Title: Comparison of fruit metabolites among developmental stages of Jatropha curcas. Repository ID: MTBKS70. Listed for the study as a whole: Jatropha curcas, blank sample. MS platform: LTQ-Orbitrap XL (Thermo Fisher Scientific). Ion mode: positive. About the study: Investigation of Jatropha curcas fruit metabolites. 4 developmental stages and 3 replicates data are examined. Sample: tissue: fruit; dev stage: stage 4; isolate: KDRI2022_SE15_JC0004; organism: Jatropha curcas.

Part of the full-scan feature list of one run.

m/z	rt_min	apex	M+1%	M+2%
177.034	14.55	4.8e5	-	-
435.129	14.55	1.7e5	-	-
632.219	14.55	1.6e5	33	-
615.192	14.55	1.2e5	-	-
301.050	14.55	9.1e4	-	-
302.171	14.55	6.1e4	-	-
415.448	14.55	4.2e4	-	-
231.086	14.58	1.8e5	-	-
248.113	14.58	1.4e5	-	-
867.214	14.58	1.1e5	56	20
276.144	14.58	1.1e5	10	-
517.155	14.58	4.6e4	-	-
319.048	14.62	2.1e5	13	-
506.151	14.62	1.8e5	22	-
319.102	14.62	1.1e5	-	-
336.075	14.62	7.8e4	-	-
624.286	14.62	5.3e4	-	-
265.143	14.62	4.4e4	-	-
120.081	14.65	2.8e5	17	-
324.129	14.65	1.3e5	13	-
220.118	14.65	8.7e4	-	-
190.107	14.65	8.7e4	-	-
211.060	14.68	3.4e5	11	-
229.071	14.68	2.9e5	10	-
501.160	14.68	2.4e5	22	-
127.039	14.68	1.7e5	7	-
192.581	14.68	8.7e4	-	-
492.184	14.68	4.2e4	-	-
189.076	14.71	8.8e4	-	-
234.134	14.71	5.8e4	-	-
206.102	14.71	5.0e4	-	-
137.060	14.74	2.8e5	-	-
130.008	14.74	2.5e5	-	-
334.150	14.74	2.4e5	-	-
323.087	14.74	9.5e4	-	-
465.748	14.74	6.9e4	-	-
249.127	14.74	5.6e4	-	-
310.150	14.77	2.3e5	-	-
440.166	14.77	1.8e5	20	-
413.165	14.77	1.3e5	-	-
159.065	14.77	1.1e5	-	-
113.060	14.77	9.7e4	-	-
368.145	14.77	8.7e4	-	-
278.114	14.77	8.2e4	-	-
131.070	14.77	5.7e4	-	-
295.129	14.77	5.5e4	-	-
1013.272	14.80	4.5e5	52	18
1159.330	14.80	1.3e5	67	27
421.134	14.80	1.3e5	-	-
235.175	14.80	7.6e4	-	-
217.105	14.80	5.4e4	-	-
195.123	14.83	3.9e5	10	-
411.700	14.83	1.1e5	-	-
404.065	14.83	5.3e4	-	-
298.150	14.83	4.9e4	-	-
212.149	14.83	4.6e4	-	-
243.170	14.87	3.2e5	15	-
475.240	14.87	5.9e4	-	-
216.087	14.90	4.3e4	-	-
384.115	14.93	4.9e5	16	-
209.092	14.93	2.1e5	-	-
302.106	14.93	6.8e4	-	-
181.086	14.93	6.8e4	-	-
723.192	14.96	3.1e5	39	8
334.845	14.96	2.6e5	41	-
219.134	14.96	1.3e5	-	-
462.143	14.96	1.1e5	-	-
345.166	14.96	1.1e5	-	-
501.764	14.96	7.8e4	-	-
300.108	14.96	6.9e4	-	-
330.118	14.96	6.4e4	-	-
365.155	14.96	5.9e4	-	-
188.038	14.99	2.5e5	-	-
326.123	14.99	1.8e5	-	-
347.146	14.99	5.1e4	-	-
1139.652	15.02	6.4e4	-	-
850.131	15.02	5.3e4	28	-
387.140	15.02	4.4e4	-	-
220.114	15.05	1.8e5	-	-
220.122	15.05	1.2e5	-	-
227.103	15.05	7.6e4	-	-
142.061	15.05	7.4e4	-	-
220.107	15.05	5.1e4	-	-
290.082	15.08	4.8e5	12	-
242.100	15.08	3.2e5	11	-
265.176	15.08	2.8e5	-	-
463.187	15.08	2.5e5	-	-
150.049	15.08	2.4e5	14	-
461.211	15.08	2.3e5	21	-
258.074	15.08	2.3e5	11	-
1123.678	15.08	1.6e5	72	-
158.036	15.08	1.5e5	-	-
232.097	15.08	1.4e5	-	-
239.091	15.08	1.0e5	-	-
364.160	15.08	8.7e4	-	-
439.229	15.08	6.4e4	-	-
221.115	15.08	6.4e4	-	-
329.123	15.08	6.0e4	-	-
264.082	15.08	5.6e4	-	-
167.070	15.08	5.5e4	-	-
477.184	15.08	5.3e4	-	-
312.130	15.08	4.7e4	-	-
246.145	15.08	4.7e4	-	-
336.087	15.08	4.4e4	-	-
368.098	15.11	2.1e5	-	-
328.160	15.11	1.2e5	-	-
159.055	15.11	6.9e4	-	-
202.107	15.11	6.9e4	-	-
149.081	15.11	5.8e4	-	-
553.262	15.11	5.1e4	-	-
293.207	15.11	4.3e4	-	-
298.150	15.17	2.3e5	-	-
370.113	15.17	5.8e4	-	-
385.113	15.17	5.6e4	-	-
119.070	15.17	5.0e4	-	-
281.123	15.17	4.8e4	-	-
305.081	15.17	4.3e4	-	-
352.103	15.20	9.3e4	-	-
237.123	15.20	5.5e4	-	-
344.182	15.20	4.5e4	-	-
337.690	15.23	1.6e5	37	-
223.108	15.23	1.0e5	-	-
257.077	15.23	6.9e4	-	-
836.115	15.23	6.8e4	-	-
285.019	15.23	6.7e4	-	-
274.074	15.26	7.7e4	-	-
334.150	15.26	7.1e4	-	-
333.082	15.26	6.3e4	-	-
206.531	15.26	5.3e4	-	-
214.071	15.26	4.5e4	-	-
580.788	15.29	2.0e5	72	-
281.150	15.29	8.1e4	-	-
235.175	15.29	6.2e4	-	-
614.290	15.29	4.3e4	87	-
711.198	15.32	1.9e5	26	-
261.060	15.32	1.3e5	-	-
729.209	15.32	9.7e4	25	-
485.093	15.32	8.5e4	-	-
427.181	15.32	8.0e4	-	-
336.111	15.32	7.4e4	-	-
235.186	15.32	7.0e4	-	-
546.613	15.32	5.4e4	-	-
307.139	15.32	4.9e4	-	-
753.167	15.32	4.2e4	-	-
746.235	15.35	4.1e5	25	5
273.655	15.35	3.7e5	24	-
176.013	15.35	1.0e5	-	-
546.303	15.35	8.9e4	-	-
415.198	15.35	7.2e4	-	-
647.045	15.39	1.0e5	-	-
360.132	15.39	8.4e4	-	-
577.134	15.39	5.7e4	32	-
553.595	15.39	5.0e4	-	-
116.053	15.39	4.9e4	-	-
318.155	15.42	2.2e5	13	-
158.081	15.42	5.6e4	-	-
371.316	15.42	4.7e4	-	-
350.144	15.45	3.6e5	13	-
171.065	15.45	2.8e5	-	-
203.139	15.45	2.0e5	-	-
378.176	15.45	1.9e5	19	-
723.192	15.45	1.0e5	40	-
247.652	15.45	9.6e4	-	-
333.118	15.45	8.5e4	-	-
233.150	15.45	7.4e4	-	-
355.100	15.45	6.6e4	-	-
357.076	15.45	5.5e4	-	-
371.074	15.45	5.1e4	-	-
190.065	15.45	4.4e4	-	-
186.076	15.48	1.3e5	-	-
189.123	15.48	8.1e4	-	-
201.008	15.48	7.5e4	-	-
115.039	15.48	5.8e4	-	-
761.214	15.48	5.4e4	-	-
307.102	15.48	4.5e4	-	-
414.197	15.48	4.3e4	-	-
529.196	15.48	4.3e4	-	-
383.155	15.51	2.4e5	15	-
244.039	15.51	2.0e5	-	-
476.122	15.51	1.9e5	17	-
417.234	15.51	1.3e5	-	-
263.070	15.51	1.1e5	-	-
400.181	15.51	9.8e4	-	-
365.144	15.51	6.9e4	-	-
869.250	15.51	6.5e4	-	-
221.024	15.51	6.2e4	-	-
288.090	15.51	6.1e4	-	-
262.050	15.51	5.2e4	-	-
314.269	15.51	4.6e4	-	-
181.049	15.54	1.5e5	-	-
167.070	15.54	5.2e4	-	-
208.060	15.57	2.8e5	9	-
387.140	15.57	1.6e5	23	-
506.186	15.57	8.4e4	-	-
714.653	15.57	8.0e4	-	-
160.034	15.57	4.5e4	-	-
480.171	15.61	8.6e4	-	-
102.034	15.61	7.7e4	-	-
783.068	15.61	4.5e4	48	-
181.049	15.64	3.3e5	9	-
254.087	15.64	8.8e4	-	-
315.029	15.64	8.4e4	-	-
850.131	15.64	7.0e4	34	-
269.024	15.64	6.4e4	-	-
282.118	15.64	4.8e4	-	-
541.615	15.70	7.9e4	-	-
207.985	15.70	6.6e4	-	-
801.078	15.70	5.9e4	41	-
304.186	15.70	5.1e4	-	-
231.170	15.70	4.7e4	-	-
179.013	15.73	1.0e5	-	-
229.155	15.73	9.6e4	-	-
887.260	15.73	6.2e4	57	-
355.060	15.73	5.1e4	-	-
130.008	15.76	2.8e5	-	-
143.040	15.76	1.5e5	-	-
281.099	15.76	9.1e4	-	-
563.933	15.76	6.3e4	84	-
644.325	15.80	8.9e4	25	-
261.144	15.80	7.4e4	-	-
431.232	15.80	6.3e4	-	-
162.071	15.80	6.2e4	-	-
294.637	15.80	5.9e4	-	-
166.631	15.80	4.9e4	-	-
289.071	15.86	1.1e5	-	-
188.092	15.86	4.3e4	-	-
556.148	15.89	7.3e4	-	-
724.678	15.89	5.4e4	123	-
342.213	15.92	3.2e5	-	-
597.181	15.92	2.8e5	23	-
453.139	15.92	1.2e5	-	-
346.197	15.92	6.3e4	-	-
632.218	15.92	5.8e4	-	-
477.183	15.92	5.1e4	-	-
414.197	15.95	1.7e5	-	-
379.160	15.95	1.7e5	22	-
307.102	15.95	1.1e5	-	-
254.087	15.95	9.6e4	-	-
235.175	15.95	6.4e4	-	-
235.186	15.95	5.7e4	-	-
282.118	15.98	6.4e4	-	-
219.050	15.98	5.3e4	-	-
197.081	16.01	1.3e5	-	-
359.133	16.01	1.2e5	-	-
251.034	16.01	6.5e4	-	-
448.181	16.05	2.5e5	21	-
778.276	16.05	1.2e5	-	-
761.250	16.05	1.2e5	-	-
273.655	16.05	7.5e4	-	-
510.194	16.08	3.9e5	22	-
343.198	16.08	9.9e4	-	-
411.951	16.08	8.1e4	-	-
363.166	16.08	5.8e4	-	-
255.601	16.08	5.0e4	-	-
466.204	16.11	8.3e4	-	-
553.261	16.11	7.9e4	-	-
413.141	16.11	4.9e4	-	-
247.129	16.14	1.4e5	-	-
468.565	16.14	1.0e5	-	-
467.082	16.14	5.4e4	-	-
270.191	16.17	8.8e4	-	-
278.150	16.17	8.3e4	-	-
423.108	16.17	6.3e4	-	-
256.175	16.20	2.7e5	-	-
370.171	16.20	2.6e5	19	-
335.134	16.20	2.5e5	-	-
281.099	16.20	2.2e5	-	-
445.266	16.20	1.6e5	-	-
277.105	16.20	6.8e4	-	-
261.131	16.20	6.1e4	-	-
599.197	16.23	4.6e5	30	-
616.224	16.23	2.5e5	20	-
451.123	16.23	2.0e5	-	-
188.092	16.23	1.0e5	-	-
469.134	16.23	6.8e4	-	-
346.150	16.23	6.1e4	-	-
301.092	16.27	4.3e5	14	-
318.118	16.27	4.1e5	15	-
339.191	16.27	1.8e5	-	-
371.055	16.27	1.6e5	-	-
323.074	16.27	1.2e5	-	-
325.050	16.27	1.1e5	-	-
139.039	16.27	9.8e4	-	-
190.536	16.27	7.9e4	-	-
339.048	16.27	7.9e4	-	-
437.144	16.27	5.2e4	-	-
198.522	16.27	4.8e4	-	-
229.155	16.30	1.6e5	13	-
231.170	16.30	1.2e5	-	-
467.134	16.33	5.0e5	21	-
419.152	16.33	4.8e5	17	-
218.060	16.33	2.5e5	19	-
435.127	16.33	2.2e5	22	-
307.102	16.33	2.1e5	-	-
421.128	16.33	1.1e5	-	-
361.149	16.33	9.3e4	-	-
210.074	16.33	8.6e4	-	-
1008.497	16.33	7.7e4	107	-
441.135	16.33	6.6e4	-	-
211.068	16.33	5.9e4	-	-
348.165	16.33	5.7e4	-	-
202.063	16.33	5.6e4	-	-
447.208	16.36	1.1e5	20	-
226.049	16.36	8.2e4	-	-
288.090	16.36	7.4e4	-	-
442.266	16.36	5.3e4	-	-
122.096	16.39	9.8e4	-	-
597.181	16.43	2.5e5	28	-
632.218	16.43	8.3e4	-	-
253.118	16.43	7.7e4	-	-
373.113	16.43	5.4e4	-	-
235.175	16.43	4.7e4	-	-
485.092	16.43	4.4e4	-	-
467.082	16.43	4.3e4	-	-
145.050	16.46	4.4e5	-	-
502.119	16.46	1.4e5	-	-
378.139	16.46	7.0e4	-	-
415.448	16.46	4.4e4	-	-
417.549	16.46	4.3e4	-	-
304.186	16.49	1.4e5	-	-
845.412	16.49	1.2e5	58	-
596.154	16.49	5.2e4	-	-
274.176	16.49	4.8e4	-	-
572.292	16.49	4.7e4	-	-
480.753	16.52	6.1e4	-	-
561.254	16.52	6.0e4	-	-
186.076	16.52	5.4e4	-	-
146.118	16.52	4.8e4	-	-
256.039	16.55	9.2e4	-	-
503.146	16.55	8.0e4	-	-
453.139	16.59	1.3e5	24	-
298.097	16.59	9.5e4	-	-
723.192	16.59	4.2e4	-	-
406.207	16.62	1.0e5	21	-
361.149	16.62	8.6e4	-	-
190.050	16.65	2.1e5	-	-
278.024	16.65	1.6e5	11	-
338.081	16.65	1.4e5	-	-
164.534	16.65	1.2e5	-	-
230.042	16.65	9.6e4	-	-
319.050	16.65	8.8e4	-	-
296.034	16.65	7.2e4	-	-
162.055	16.65	7.0e4	-	-
246.016	16.65	5.4e4	-	-
413.141	16.68	2.1e5	-	-
163.039	16.68	1.4e5	20	-
815.057	16.71	1.4e5	41	13
1013.271	16.71	1.3e5	58	26
1002.106	16.71	7.9e4	50	-
192.581	16.71	5.2e4	-	-
163.039	16.74	3.4e5	9	-
425.066	16.74	1.4e5	-	-
447.245	16.74	1.1e5	-	-
742.860	16.74	7.0e4	56	-
354.118	16.74	5.2e4	-	-
377.084	16.74	4.5e4	-	-
461.224	16.78	1.6e5	30	-
597.182	16.78	7.5e4	-	-
235.186	16.78	7.4e4	-	-
268.082	16.78	5.8e4	-	-
448.229	16.81	4.4e4	-	-
130.008	16.84	2.8e5	-	-
262.119	16.84	2.1e5	-	-
395.156	16.84	1.6e5	-	-
448.194	16.84	6.1e4	-	-
660.809	16.84	5.7e4	-	-
377.123	16.84	4.5e4	-	-
145.050	16.87	4.9e5	-	-
1159.330	16.87	4.3e5	61	23
407.182	16.87	2.8e5	-	-
229.071	16.87	1.1e5	-	-
503.282	16.87	9.7e4	-	-
235.185	16.87	8.1e4	20	-
412.181	16.87	8.0e4	-	-
1176.356	16.87	7.1e4	70	-
274.092	16.87	6.0e4	-	-
282.021	16.87	6.0e4	-	-
307.102	16.87	5.7e4	-	-
818.105	16.87	5.4e4	37	-
467.118	16.87	4.3e4	-	-
271.790	16.90	2.9e5	50	-
199.029	16.90	2.5e5	8	-
743.203	16.90	8.7e4	42	-
235.175	16.90	6.8e4	-	-
887.261	16.90	6.5e4	46	-
452.233	16.90	5.3e4	48	-
210.113	16.94	1.4e5	-	-
444.107	16.94	5.8e4	-	-
331.103	16.94	4.5e4	-	-
130.008	16.97	2.7e5	-	-
392.155	16.97	8.6e4	-	-
545.944	16.97	8.3e4	103	-
727.208	17.00	2.0e5	33	-
485.092	17.00	5.3e4	-	-
342.176	17.00	4.4e4	-	-
265.143	17.03	3.0e5	16	-
462.233	17.03	1.2e5	-	-
627.119	17.03	8.9e4	-	-
315.029	17.03	6.9e4	-	-
1305.388	17.06	2.0e5	65	27
